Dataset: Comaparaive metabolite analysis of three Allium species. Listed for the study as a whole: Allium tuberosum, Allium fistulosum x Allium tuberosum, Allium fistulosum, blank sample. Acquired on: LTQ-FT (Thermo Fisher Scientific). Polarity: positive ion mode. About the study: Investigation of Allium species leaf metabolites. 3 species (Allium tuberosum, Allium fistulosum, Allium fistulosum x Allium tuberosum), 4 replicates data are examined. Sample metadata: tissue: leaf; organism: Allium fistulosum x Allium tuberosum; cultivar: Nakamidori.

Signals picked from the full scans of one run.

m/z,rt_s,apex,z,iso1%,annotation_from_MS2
457.115,1775,1.7e5,1,20,
315.093,1775,1.6e5,-,-,
235.180,1779,2.9e5,-,-,
474.142,1788,2.7e5,1,19,
204.051,1790,2.3e5,1,15,
325.042,1790,1.6e5,-,-,
163.024,1792,5.0e5,1,9,
618.019,1792,1.1e5,-,-,
163.025,1793,5.1e5,1,9,
235.180,1806,3.1e5,1,10,
315.093,1808,1.7e5,-,-,
235.180,1815,3.1e5,-,-,
235.180,1840,3.6e5,-,-,
241.075,1851,2.1e5,-,-,
315.093,1855,2.0e5,-,-,
244.191,1863,1.8e5,-,-,
241.075,1870,2.2e5,-,-,
235.181,1874,3.1e5,-,-,
235.180,1878,3.5e5,-,-,
241.074,1889,2.4e5,-,-,
612.244,1893,3.3e5,1,38,
241.075,1893,2.4e5,-,-,
235.180,1897,3.1e5,1,17,
241.074,1903,2.5e5,-,-,
601.158,1905,1.2e5,-,-,
378.036,1907,3.1e5,-,-,
235.180,1909,3.1e5,-,-,
241.075,1916,1.9e5,-,-,
163.025,1916,1.6e5,-,-,
810.416,1918,6.4e5,-,-,
211.028,1921,1.5e5,-,-,
163.025,1921,1.4e5,-,-,
315.094,1923,2.1e5,-,-,
235.181,1925,2.7e5,-,-,
211.028,1936,1.5e5,-,-,
252.054,1937,1.5e5,-,-,
211.028,1939,4.4e5,1,9,
235.180,1941,3.0e5,-,-,
252.055,1941,1.9e5,-,-,
421.048,1941,1.5e5,-,-,
211.028,1943,3.9e5,1,11,
241.074,1943,2.4e5,-,-,
351.979,1943,1.3e5,-,-,
810.917,1945,5.4e5,-,-,
211.028,1945,2.9e5,1,15,
811.419,1945,2.4e5,-,-,
685.275,1947,1.9e5,1,46,
241.074,1952,2.8e5,-,-,
343.295,1957,2.2e5,1,19,
235.181,1962,3.2e5,1,16,
241.074,1964,2.8e5,-,-,
282.101,1964,1.4e5,-,-,
235.180,1966,3.2e5,-,-,
235.180,1977,3.3e5,1,3,
211.028,1977,1.1e5,-,-,
211.028,1981,2.2e5,-,-,
241.075,1983,2.2e5,-,-,
252.054,1983,1.2e5,-,-,
351.979,1983,1.2e5,-,-,
314.269,1984,3.2e5,1,28,
380.033,1986,1.6e5,-,-,
241.074,1990,2.8e5,-,-,
235.181,1995,2.8e5,1,17,
316.284,1995,1.1e5,-,-,
241.074,2008,3.1e5,-,-,
580.218,2008,1.2e5,1,39,
235.180,2012,3.5e5,-,-,
269.102,2012,2.5e5,1,19,
334.295,2012,1.5e5,-,-,
378.035,2014,4.0e5,-,-,
334.295,2014,1.7e5,-,-,
269.102,2015,2.7e5,1,17,
330.264,2018,3.4e5,1,19,C18H36NO4+
316.284,2021,1.8e6,1,2,
317.288,2021,4.9e5,1,9,
609.291,2028,1.1e5,-,-,
241.074,2030,3.3e5,1,6,
315.094,2030,3.1e5,-,-,
282.101,2035,1.3e5,-,-,
316.284,2038,2.8e5,1,29,
241.074,2042,3.2e5,1,5,
224.012,2042,1.4e5,-,-,
332.279,2044,5.3e5,1,21,
241.075,2049,2.8e5,1,6,
235.181,2051,3.3e5,-,-,
235.180,2060,3.2e5,-,-,
224.012,2060,1.4e5,-,-,
241.074,2064,3.3e5,1,7,
316.285,2065,2.7e5,1,34,
348.274,2067,1.1e5,-,-,
316.284,2068,3.1e5,1,30,
224.012,2070,1.2e5,-,-,
235.181,2071,3.2e5,-,-,
241.074,2073,3.2e5,-,-,
1026.544,2077,2.2e5,2,62,
1349.750,2077,2.1e5,3,212,
1013.064,2077,2.0e5,2,68,
1012.814,2077,1.7e5,2,99,
821.437,2077,1.5e5,-,-,
821.236,2077,1.4e5,-,-,
1026.294,2078,1.5e5,2,108,
821.637,2080,1.3e5,-,-,
333.283,2083,5.6e5,-,-,
332.279,2088,3.7e6,-,-,
235.181,2091,3.4e5,-,-,
241.075,2094,3.2e5,1,7,
315.093,2097,3.8e5,-,-,
241.074,2101,3.4e5,-,-,
235.181,2101,2.8e5,-,-,
332.283,2105,2.5e5,-,-,
224.012,2105,1.3e5,-,-,
235.180,2107,3.2e5,-,-,
241.074,2112,3.4e5,1,6,
315.094,2115,3.7e5,-,-,
235.181,2123,3.4e5,-,-,
241.074,2129,3.8e5,-,-,
1201.900,2129,1.8e5,1,23,
282.101,2129,1.8e5,-,-,
224.012,2129,1.4e5,-,-,
1215.380,2129,1.3e5,-,-,
1201.650,2129,1.2e5,2,122,
972.706,2133,1.6e5,-,-,
972.505,2133,1.3e5,-,-,
318.300,2142,1.2e6,1,21,
235.181,2149,3.1e5,-,-,
235.180,2156,3.6e5,-,-,
235.181,2164,3.5e5,-,-,
315.093,2175,4.4e5,-,-,
235.180,2175,3.8e5,-,-,
677.374,2177,1.8e5,1,44,
1031.543,2179,1.4e5,1,46,
235.180,2190,3.8e5,-,-,
253.086,2200,5.9e6,1,18,
861.358,2202,1.5e5,1,54,
995.453,2202,1.4e5,1,59,
505.171,2202,1.1e5,1,45,
658.163,2202,1.1e5,2,86,
253.086,2204,6.1e6,1,2,
505.164,2204,1.2e6,1,42,
639.258,2204,3.0e5,1,50,
387.180,2204,1.4e5,-,-,
605.089,2204,1.3e5,1,24,
489.122,2205,1.3e5,-,-,
266.232,2207,1.6e5,-,-,
599.409,2207,1.5e5,1,32,
237.044,2209,1.6e5,-,-,
249.206,2213,2.0e5,1,15,
235.180,2214,3.9e5,-,-,
237.044,2219,3.6e5,-,-,
237.044,2224,6.9e5,1,11,
473.080,2224,1.7e5,-,-,
235.181,2226,3.8e5,1,12,
518.325,2226,1.3e5,1,26,
1015.548,2231,1.2e5,1,57,
378.035,2232,4.4e5,-,-,
235.181,2232,4.2e5,1,2,
235.181,2243,3.7e5,-,-,
316.093,2247,1.1e5,-,-,
235.181,2269,3.7e5,-,-,
315.093,2278,5.4e5,-,-,
235.180,2280,4.4e5,1,15,
235.181,2290,4.2e5,-,-,
359.149,2292,1.5e5,1,21,
625.358,2294,1.2e5,1,30,
607.348,2298,1.1e5,1,47,
235.181,2301,4.5e5,-,-,
237.044,2307,1.4e5,-,-,
237.044,2313,1.4e5,-,-,
599.410,2319,5.8e5,1,33,
235.181,2321,4.1e5,-,-,
235.180,2341,4.5e5,1,2,
227.128,2343,1.2e5,-,-,
478.293,2348,2.5e5,1,27,
315.093,2351,6.1e5,-,-,
315.093,2362,6.1e5,-,-,
520.340,2362,3.5e5,1,27,
235.180,2363,4.7e5,1,15,
315.094,2384,6.4e5,-,-,
235.181,2392,4.6e5,-,-,
520.340,2400,1.9e5,1,29,
235.181,2425,4.3e5,-,-,
315.094,2429,6.6e5,-,-,
235.181,2431,4.7e5,-,-,
235.181,2434,4.3e5,-,-,
315.093,2440,7.0e5,-,-,
235.181,2446,5.4e5,-,-,
415.212,2448,2.4e5,1,43,
1023.488,2448,2.1e5,1,68,
463.131,2449,2.2e5,-,-,
515.322,2455,2.5e5,1,19,
497.311,2455,1.7e5,1,24,
463.131,2462,2.2e5,-,-,
390.112,2462,1.1e5,-,-,
316.093,2478,1.6e5,-,-,
235.181,2480,4.5e5,-,-,
315.093,2484,7.9e5,-,-,
463.131,2486,2.6e5,-,-,
315.094,2487,7.3e5,-,-,
599.411,2489,7.9e5,1,35,
599.401,2491,1.6e5,-,-,
454.293,2491,1.3e5,-,-,
235.181,2494,5.0e5,1,14,
380.032,2501,2.4e5,-,-,
317.139,2503,3.4e5,-,-,
925.415,2503,1.5e5,1,56,
390.112,2503,1.1e5,-,-,
316.093,2505,1.8e5,-,-,
496.340,2507,1.4e5,1,42,
235.181,2512,4.9e5,1,13,
379.039,2512,1.2e5,-,-,
463.131,2514,2.7e5,-,-,
609.272,2514,2.3e5,1,28,
609.291,2514,1.3e5,-,-,
315.094,2516,7.3e5,-,-,
235.181,2516,5.7e5,1,11,
315.093,2520,7.9e5,-,-,
235.181,2537,5.6e5,1,12,
316.093,2539,1.6e5,-,-,
315.094,2541,7.0e5,1,11,
599.411,2542,1.2e5,1,32,
390.112,2560,1.1e5,-,-,
390.112,2566,1.1e5,-,-,
235.181,2570,6.1e5,-,-,
463.131,2572,3.2e5,-,-,
235.181,2573,5.5e5,-,-,
583.415,2577,2.9e6,1,50,
584.410,2577,1.8e5,1,23,
390.112,2594,1.2e5,-,-,
235.181,2600,5.8e5,-,-,
320.332,2600,1.3e5,1,18,
390.112,2605,1.1e5,-,-,
621.262,2607,1.8e5,1,24,
621.272,2610,1.2e6,1,30,
1241.540,2614,3.9e5,1,83,
1138.011,2614,1.3e5,-,-,
389.112,2616,4.2e5,-,-,
1137.677,2619,1.7e5,-,-,
235.181,2625,7.2e5,-,-,
380.033,2630,2.5e5,-,-,
376.040,2632,7.1e5,-,-,
236.184,2632,1.1e5,-,-,
463.131,2634,3.7e5,-,-,
609.292,2645,1.1e5,-,-,
390.112,2664,1.3e5,-,-,
380.033,2665,2.5e5,-,-,
379.039,2665,1.1e5,-,-,
609.292,2667,1.2e5,-,-,
235.181,2672,7.2e5,-,-,
390.112,2679,1.4e5,-,-,
609.292,2689,1.1e5,1,29,
389.112,2690,4.8e5,-,-,
376.040,2697,6.3e5,-,-,
235.181,2702,7.4e5,-,-,
376.039,2705,8.1e5,-,-,
235.181,2705,7.3e5,-,-,
389.112,2705,5.3e5,1,26,
915.607,2705,1.9e5,1,53,
380.034,2707,2.5e5,1,21,
591.500,2715,2.5e5,1,35,
932.635,2715,1.2e5,-,-,
1139.658,2716,1.2e5,1,71,
376.039,2718,7.4e5,-,-,
380.033,2718,2.5e5,-,-,
753.554,2719,3.0e5,1,48,
390.112,2721,1.2e5,-,-,
1124.687,2721,1.1e5,1,35,
601.427,2726,1.4e5,1,45,
380.033,2731,2.6e5,-,-,
1123.684,2733,1.4e5,-,-,
376.039,2734,8.2e5,-,-,
235.181,2734,7.4e5,1,15,
380.033,2740,2.6e5,-,-,
235.181,2741,7.9e5,1,14,
379.039,2741,1.4e5,-,-,
236.184,2745,1.1e5,-,-,
235.181,2746,7.3e5,1,12,
376.039,2748,9.3e5,1,12,
782.556,2748,2.6e5,-,-,
954.621,2750,2.3e5,1,57,
654.513,2753,1.1e5,-,-,
235.181,2756,6.8e5,-,-,
390.113,2758,1.5e5,-,-,
1118.733,2758,1.3e5,-,-,
775.540,2761,1.1e6,1,52,
937.595,2761,8.6e5,1,54,
380.033,2761,2.9e5,1,17,
235.181,2765,6.7e5,-,-,
614.489,2766,7.2e5,1,20,
614.477,2766,1.3e5,-,-,
937.570,2766,1.1e5,-,-,
775.524,2770,1.5e5,1,54,
759.576,2770,1.1e5,1,26,
784.580,2773,3.5e5,-,-,
1101.704,2773,1.4e5,-,-,
380.033,2775,2.8e5,-,-,
783.560,2775,2.1e5,1,25,
613.485,2776,1.7e6,-,-,
613.474,2776,3.0e5,-,-,
613.496,2778,1.6e5,-,-,
782.556,2780,3.4e5,-,-,
782.572,2785,3.5e6,1,45,
389.113,2785,5.7e5,-,-,
758.573,2785,3.1e5,-,-,
782.590,2787,2.2e5,-,-,
853.500,2795,1.4e5,-,-,
376.039,2807,9.5e5,-,-,
378.036,2807,7.9e5,1,17,
235.181,2808,8.0e5,-,-,
376.039,2820,8.7e5,-,-,
376.039,2825,8.8e5,-,-,
236.184,2825,1.2e5,-,-,
235.181,2830,9.1e5,-,-,
235.181,2839,7.8e5,-,-,
380.033,2843,2.4e5,-,-,
235.181,2848,8.3e5,1,14,
376.039,2848,8.0e5,-,-,
378.037,2849,6.7e5,1,16,
380.033,2854,2.5e5,1,18,
235.181,2859,8.1e5,-,-,
376.039,2859,7.8e5,-,-,
235.181,2866,7.7e5,1,16,
601.427,2868,5.6e5,1,41,
235.181,2869,8.4e5,1,14,
537.151,2871,2.1e5,1,37,
601.417,2871,1.1e5,1,48,
379.039,2872,1.1e5,-,-,
380.033,2874,2.6e5,-,-,
235.181,2879,8.4e5,-,-,
380.033,2885,2.5e5,-,-,
235.181,2892,8.3e5,1,12,
379.039,2892,1.2e5,-,-,
464.132,2894,1.4e5,-,-,
756.558,2899,9.3e5,-,-,
463.132,2899,4.9e5,-,-,
236.184,2901,1.2e5,-,-,
236.184,2911,1.3e5,-,-,
379.039,2911,1.2e5,-,-,
376.039,2920,8.0e5,-,-,
780.575,2922,1.2e5,-,-,
782.558,2923,2.6e5,-,-,
235.181,2930,8.9e5,-,-,
379.040,2930,1.2e5,-,-,
376.039,2938,8.1e5,1,12,
236.184,2938,1.3e5,-,-,
781.544,2940,1.1e5,-,-,
235.181,2947,8.4e5,-,-,
379.039,2952,1.1e5,1,7,
780.556,2954,2.2e6,1,50,
235.181,2958,9.1e5,1,12,
376.039,2958,8.4e5,-,-,
378.036,2958,7.5e5,1,16,
235.181,2963,8.1e5,1,15,
380.034,2970,2.4e5,-,-,
601.417,2972,1.2e5,-,-,
756.542,2973,1.3e5,-,-,
601.428,2975,7.0e5,1,42,
235.181,2976,8.7e5,-,-,
378.036,2977,6.8e5,-,-,
599.413,2980,1.3e5,1,30,
403.233,2984,6.1e5,1,35,
1011.515,2987,1.9e5,1,63,
403.234,2989,9.9e5,1,22,
380.033,2989,2.6e5,1,15,
487.303,2989,2.0e5,1,20,
827.444,2989,1.8e5,1,48,
441.190,2989,1.8e5,1,32,
425.216,2989,1.5e5,1,28,
236.185,2989,1.1e5,-,-,
473.287,2989,1.1e5,1,31,
757.561,2990,3.8e5,-,-,
235.181,2994,8.4e5,-,-,
236.184,2998,1.3e5,-,-,
1388.841,2998,1.1e5,-,-,
379.039,3000,1.2e5,-,-,
1364.838,3005,1.1e5,-,-,
235.181,3007,9.0e5,1,15,
377.042,3007,1.2e5,1,7,
376.039,3008,8.3e5,1,1,
380.033,3008,2.8e5,-,-,
376.039,3015,7.7e5,-,-,
380.033,3017,2.5e5,1,21,
235.181,3019,8.4e5,-,-,
376.039,3019,7.4e5,-,-,
380.033,3024,2.3e5,-,-,
601.428,3028,1.8e5,-,-,
379.039,3028,1.2e5,-,-,
235.181,3029,8.6e5,-,-,
235.181,3034,8.6e5,-,-,
376.039,3034,8.2e5,-,-,
380.033,3038,2.6e5,-,-,
235.181,3044,9.2e5,-,-,
380.033,3051,2.5e5,-,-,
235.181,3052,9.1e5,-,-,
1139.661,3054,3.0e5,-,-,
235.181,3057,8.9e5,1,16,
379.039,3057,1.3e5,-,-,
376.039,3058,8.1e5,-,-,
726.482,3066,2.1e5,1,40,
673.434,3066,1.1e5,1,53,
236.185,3066,1.1e5,-,-,
